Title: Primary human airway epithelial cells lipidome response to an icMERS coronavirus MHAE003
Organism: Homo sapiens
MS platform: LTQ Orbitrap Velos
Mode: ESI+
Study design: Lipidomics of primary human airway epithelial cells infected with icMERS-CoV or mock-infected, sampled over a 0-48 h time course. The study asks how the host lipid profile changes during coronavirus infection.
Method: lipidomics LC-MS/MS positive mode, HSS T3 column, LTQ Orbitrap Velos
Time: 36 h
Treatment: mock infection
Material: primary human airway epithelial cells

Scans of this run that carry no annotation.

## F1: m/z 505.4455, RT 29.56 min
281.3026 (27), 393.4318 (100)

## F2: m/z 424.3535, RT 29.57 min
140.1735 (100), 141.1547 (16), 237.2586 (30), 266.3059 (19), 294.3383 (9), 351.4268 (9), 368.3680 (71), 378.4144 (87), 407.4577 (57)

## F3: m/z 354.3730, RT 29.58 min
103.0833 (100), 111.1498 (7), 113.1296 (3), 137.1455 (5), 151.1367 (7), 163.1874 (5), 175.1525 (71), 179.2178 (4), 179.9970 (3), 185.0894 (4), 191.2419 (5), 192.1852 (8), 207.2534 (3), 210.1745 (3), 234.2774 (6), 239.2211 (4), 266.7838 (5), 298.3729 (6), 335.6930 (12), 337.3672 (74)

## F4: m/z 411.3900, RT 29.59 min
123.1247 (28), 138.1810 (67), 139.1495 (26), 156.1852 (100), 157.1656 (9), 169.2077 (15), 217.1015 (42), 261.2743 (8), 287.3542 (28), 289.2571 (28), 311.3629 (7), 327.3802 (10), 367.4401 (17), 369.4330 (16), 370.3278 (8), 379.4090 (15), 397.1720 (15)

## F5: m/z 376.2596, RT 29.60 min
236.2965 (43), 250.2988 (100), 293.3385 (6), 302.2282 (4), 358.4389 (21), 359.4207 (5)

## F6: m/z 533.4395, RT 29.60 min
123.1166 (2), 140.1068 (9), 267.1924 (6), 281.1952 (3), 294.1671 (9), 309.1905 (38), 379.3175 (8), 393.3201 (2), 421.3153 (52), 505.4460 (4), 533.4409 (100)

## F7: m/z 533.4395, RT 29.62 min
265.3166 (4), 267.2733 (4), 294.3141 (17), 309.3712 (100), 310.3811 (9), 393.6944 (5), 419.5109 (4), 420.8000 (17), 422.3433 (11), 432.7010 (3), 433.4374 (5), 448.4856 (4), 473.7068 (11), 474.8611 (3), 476.7527 (7), 487.6511 (10), 488.9124 (6), 489.7850 (3), 497.4818 (10), 498.5008 (4), 501.6998 (4), 505.7473 (20), 515.0135 (12), 516.6010 (21), 518.8809 (3), 525.1418 (4)

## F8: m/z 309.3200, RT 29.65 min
95.1232 (60), 97.1286 (59), 111.1452 (70), 113.1343 (26), 123.1398 (100), 127.1647 (13), 137.1200 (63), 138.1120 (9), 179.9840 (9), 191.1721 (10), 209.8872 (9), 253.3069 (22), 266.2882 (8), 267.3330 (20)

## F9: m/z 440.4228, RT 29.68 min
184.1336 (5), 219.2535 (4), 300.2980 (6), 310.3618 (4), 314.3668 (8), 352.6743 (8), 355.4124 (8), 366.4471 (11), 383.3210 (14), 384.4289 (45), 396.4227 (9), 398.8230 (5), 406.9849 (5), 408.4724 (11), 410.4919 (8), 412.6523 (9), 421.7946 (38), 423.4394 (100)

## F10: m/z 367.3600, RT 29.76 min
111.1254 (56), 137.1772 (67), 151.1772 (100), 165.1864 (81), 185.1943 (42), 193.2443 (53), 212.2383 (88), 239.2483 (32), 308.7002 (33), 323.3332 (94)

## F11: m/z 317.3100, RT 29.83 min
75.0277 (13), 93.0509 (59), 95.0635 (3), 107.1010 (19), 135.1376 (20), 151.1917 (8), 175.1766 (4), 177.1671 (14), 179.2130 (4), 189.1537 (4), 191.1981 (35), 203.1978 (4), 219.2344 (13), 233.2512 (11), 243.2879 (7), 247.3125 (12), 261.3110 (31), 289.3615 (14), 299.3380 (100), 300.3735 (5)

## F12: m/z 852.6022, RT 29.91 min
199.1954 (67), 227.2705 (100), 459.4943 (6), 487.5256 (5), 531.5858 (3), 834.2156 (3), 835.1312 (13), 835.8099 (43)

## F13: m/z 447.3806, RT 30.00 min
151.1496 (3), 226.2408 (7), 227.2506 (12), 289.3140 (3), 297.3585 (5), 335.4093 (6), 362.2939 (4), 363.4005 (4), 373.3160 (9), 391.4733 (26), 403.6854 (4), 415.4906 (5), 429.5169 (100), 430.6501 (17), 431.3782 (19)

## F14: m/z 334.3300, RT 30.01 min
121.0643 (27), 135.1053 (46), 136.1562 (24), 137.1743 (36), 149.0573 (27), 157.0920 (20), 165.0441 (39), 171.2090 (25), 250.2328 (100), 251.8515 (27), 263.3319 (19), 275.7660 (30), 288.2947 (32), 318.1899 (42)

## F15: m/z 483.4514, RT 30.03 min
184.1761 (8), 283.3261 (4), 315.3261 (3), 371.4534 (3), 385.4651 (3), 399.3896 (5), 409.4507 (5), 427.3707 (73), 438.5394 (18), 439.5282 (4), 446.9725 (3), 448.5035 (3), 450.5339 (3), 465.5641 (100), 466.5599 (33), 467.4470 (4)

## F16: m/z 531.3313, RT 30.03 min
135.0806 (4), 191.1428 (6), 249.0309 (3), 253.0987 (7), 293.1298 (4), 305.0929 (4), 309.1610 (65), 345.1250 (7), 363.1351 (4), 377.3020 (27), 385.1922 (5), 387.1709 (3), 401.1873 (8), 418.2920 (33), 419.1976 (18), 419.2954 (11), 441.2549 (20), 443.2339 (26), 446.3599 (34), 457.2485 (3), 475.2600 (100), 499.2960 (3)

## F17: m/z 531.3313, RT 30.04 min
418.4912 (5), 441.4210 (4), 446.5243 (11), 475.4059 (100), 476.0410 (6), 513.6183 (8)

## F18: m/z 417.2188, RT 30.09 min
305.1948 (4), 319.2282 (6), 361.3233 (100), 363.2463 (12), 375.2979 (10), 399.4637 (7)

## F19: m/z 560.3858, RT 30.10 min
316.3050 (5), 320.3345 (4), 405.4945 (6), 415.4211 (6), 419.4875 (6), 448.5381 (12), 472.6677 (5), 473.4648 (86), 474.7722 (8), 475.5195 (5), 482.7122 (4), 483.5847 (5), 484.5552 (5), 485.5544 (5), 486.6702 (4), 496.7481 (4), 497.5878 (20), 499.7866 (4), 500.5777 (9), 501.7763 (12), 502.6513 (23), 503.7812 (20), 504.7092 (12), 513.6688 (6), 514.6534 (8), 516.7280 (9), 523.6226 (8), 524.6375 (13), 525.6028 (5), 527.9741 (6), 528.7783 (4), 535.6795 (4), 541.6933 (33), 542.6279 (100), 543.5899 (36), 551.8223 (8)

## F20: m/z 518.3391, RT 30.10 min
361.1562 (15), 417.2183 (100), 473.2811 (61)

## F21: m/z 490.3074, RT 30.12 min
369.3679 (3), 371.3996 (5), 377.3700 (9), 378.3877 (11), 393.4612 (10), 415.4768 (4), 416.4615 (7), 427.3919 (21), 433.4515 (5), 434.4412 (17), 445.5037 (5), 455.4318 (5), 471.7862 (18), 472.4750 (100), 473.4950 (20)

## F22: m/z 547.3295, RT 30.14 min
292.3096 (12), 293.3538 (4), 389.4511 (3), 414.6633 (4), 445.5318 (5), 447.5211 (3), 459.6541 (3), 473.5346 (19), 474.4698 (8), 475.5328 (4), 487.5475 (23), 488.5455 (4), 491.5073 (18), 500.6555 (4), 501.6047 (11), 502.6648 (9), 509.5981 (3), 510.7796 (4), 511.6969 (8), 515.6912 (7), 528.6739 (37), 529.6010 (100), 530.5679 (24), 532.7294 (3)

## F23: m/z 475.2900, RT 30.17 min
148.0105 (3), 362.1578 (15), 363.1617 (21), 363.2480 (7), 418.2217 (27), 419.2245 (100), 475.2903 (18)

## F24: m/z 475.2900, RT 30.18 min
417.4355 (17), 418.4229 (100), 419.4207 (82)

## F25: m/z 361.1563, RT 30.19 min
137.1294 (10), 263.1978 (8), 305.2799 (100), 306.3520 (3), 307.2743 (11), 319.3062 (11)

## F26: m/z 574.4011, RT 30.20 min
205.1646 (6), 453.5413 (8), 460.9538 (6), 461.6582 (16), 473.4644 (60), 474.4839 (68), 475.4901 (40), 485.7757 (7), 489.5755 (8), 490.5469 (5), 498.4886 (5), 500.6996 (7), 513.8512 (7), 514.5877 (18), 515.5269 (33), 516.6006 (38), 517.6259 (21), 518.9784 (35), 527.7935 (13), 528.6802 (10), 529.5967 (36), 530.6572 (8), 531.6528 (6), 537.6504 (8), 538.6260 (17), 539.6017 (9), 541.6548 (5), 542.7253 (13), 544.8718 (5), 545.6298 (8), 546.6125 (7), 555.6523 (63), 556.6624 (100), 557.6511 (26), 564.9578 (7), 565.8347 (5)

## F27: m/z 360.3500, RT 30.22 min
115.1418 (17), 191.1836 (8), 263.1611 (8), 304.3113 (4), 305.2283 (100), 307.2851 (12), 319.2376 (15)

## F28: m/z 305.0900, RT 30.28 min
149.0980 (4), 251.1588 (48), 263.2050 (100)

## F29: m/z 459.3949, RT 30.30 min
273.2366 (5), 275.3177 (3), 291.3098 (27), 329.3964 (3), 332.3169 (6), 333.3477 (15), 337.4080 (3), 347.4237 (3), 399.3665 (5), 402.4571 (3), 403.4581 (66), 405.2632 (3), 413.4489 (11), 415.5033 (3), 440.6504 (6), 441.5103 (100), 442.4640 (30)

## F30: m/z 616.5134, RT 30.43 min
293.3230 (4), 350.3565 (3), 432.4783 (18), 445.4259 (3), 461.5569 (4), 462.5383 (47), 474.5220 (4), 475.5789 (4), 477.5699 (6), 478.5773 (8), 503.5778 (23), 504.5253 (100), 505.5854 (6), 530.6168 (6), 544.6141 (13), 557.6142 (6), 558.7211 (4), 559.7225 (3), 560.5952 (4), 571.6650 (6), 586.6496 (45), 597.8608 (5), 598.6360 (13), 599.6713 (7), 601.6536 (38), 607.9725 (4)

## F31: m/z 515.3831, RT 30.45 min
375.4395 (3), 385.4619 (3), 388.4353 (3), 395.4308 (5), 414.8643 (3), 427.7001 (3), 438.5299 (4), 439.5285 (3), 455.3693 (13), 459.4245 (42), 468.7576 (3), 469.5456 (7), 470.7774 (6), 471.7519 (5), 473.5551 (12), 479.6527 (11), 480.7085 (4), 483.4963 (5), 496.7626 (24), 497.6053 (100), 498.4322 (22)

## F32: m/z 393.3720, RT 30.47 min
109.1208 (16), 123.1343 (9), 137.1199 (7), 151.1759 (22), 163.1770 (4), 177.2002 (4), 191.2301 (13), 193.2447 (9), 233.2919 (10), 251.3180 (3), 267.3331 (3), 309.3463 (5), 323.3693 (5), 333.2752 (4), 337.3474 (45), 376.4173 (100)

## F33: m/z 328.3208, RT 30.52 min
97.1012 (12), 111.1169 (7), 156.1746 (9), 212.2370 (9), 282.3153 (11), 298.3105 (24), 300.3258 (100), 310.3104 (48)

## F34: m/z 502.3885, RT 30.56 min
292.2867 (22), 295.3077 (6), 296.3668 (6), 331.3194 (10), 371.7050 (3), 385.6930 (3), 389.3600 (4), 406.9141 (3), 430.8086 (4), 442.3892 (4), 444.6683 (12), 445.4809 (41), 446.4568 (44), 455.8766 (5), 457.4927 (100), 458.6654 (3), 459.3691 (5), 465.7063 (3), 470.6942 (4), 484.5896 (71), 485.5610 (65)

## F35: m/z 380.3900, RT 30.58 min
111.1455 (9), 181.2321 (10), 184.2310 (32), 198.2512 (20), 208.1896 (12), 212.2251 (44), 241.1169 (8), 254.3137 (100), 269.1130 (11), 291.1991 (7), 297.2165 (7), 320.3970 (46), 323.2691 (13), 351.6785 (7), 363.3833 (63)

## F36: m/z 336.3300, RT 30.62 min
83.1009 (37), 111.1275 (80), 123.1667 (16), 125.1447 (51), 133.1670 (37), 138.1624 (32), 139.1715 (32), 147.1605 (21), 152.1969 (78), 153.1785 (14), 166.1474 (65), 175.2241 (36), 178.2074 (63), 179.0405 (11), 180.1785 (100), 180.8865 (14), 189.1546 (17), 192.2162 (100), 193.1201 (13), 220.2593 (99), 224.2267 (28), 236.2980 (84), 266.2707 (10), 319.3340 (94)

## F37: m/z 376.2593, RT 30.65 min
165.1585 (6), 193.2405 (5), 291.3625 (8), 293.2859 (31), 302.3503 (12), 340.7447 (6), 358.4369 (100), 359.4449 (30)

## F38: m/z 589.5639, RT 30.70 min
306.3520 (100), 307.2834 (3), 365.4495 (5), 391.4372 (7), 417.4909 (4), 419.4031 (4), 429.2645 (4), 431.6565 (3), 458.7729 (3), 463.4702 (4), 473.5595 (5), 475.6641 (6), 476.7025 (4), 477.5497 (29), 487.5797 (4), 489.5792 (3), 505.4419 (3), 507.5184 (5), 513.4672 (7), 515.6047 (5), 517.6092 (5), 529.5007 (11), 530.4942 (7), 531.6235 (21), 532.7601 (5), 533.4451 (14), 534.2150 (9), 543.5898 (5), 544.6783 (16), 553.6875 (11), 557.6372 (11), 571.5950 (90), 572.5782 (17), 573.5720 (4)

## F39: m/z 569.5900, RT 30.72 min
281.2646 (6), 283.8136 (15), 287.2252 (33), 311.3828 (4), 327.3123 (5), 423.5192 (5), 425.3372 (4), 443.4316 (5), 444.5032 (4), 447.5434 (10), 457.3372 (10), 465.6673 (4), 484.4249 (12), 485.4543 (7), 493.6533 (7), 495.6660 (7), 505.5092 (6), 506.6116 (32), 507.4746 (14), 509.1038 (9), 509.7067 (12), 511.5652 (40), 512.8453 (24), 524.0130 (10), 524.8013 (27), 525.6635 (12), 526.5920 (5), 533.6130 (10), 534.6946 (14), 537.7360 (12), 541.7300 (6), 550.7126 (26), 551.6333 (100), 552.6520 (43), 553.5059 (6), 560.7189 (10)

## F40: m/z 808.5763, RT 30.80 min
199.1785 (72), 227.2107 (100), 227.9646 (4), 459.4442 (6), 487.4092 (4), 749.7012 (13), 790.8964 (11), 791.7672 (56)
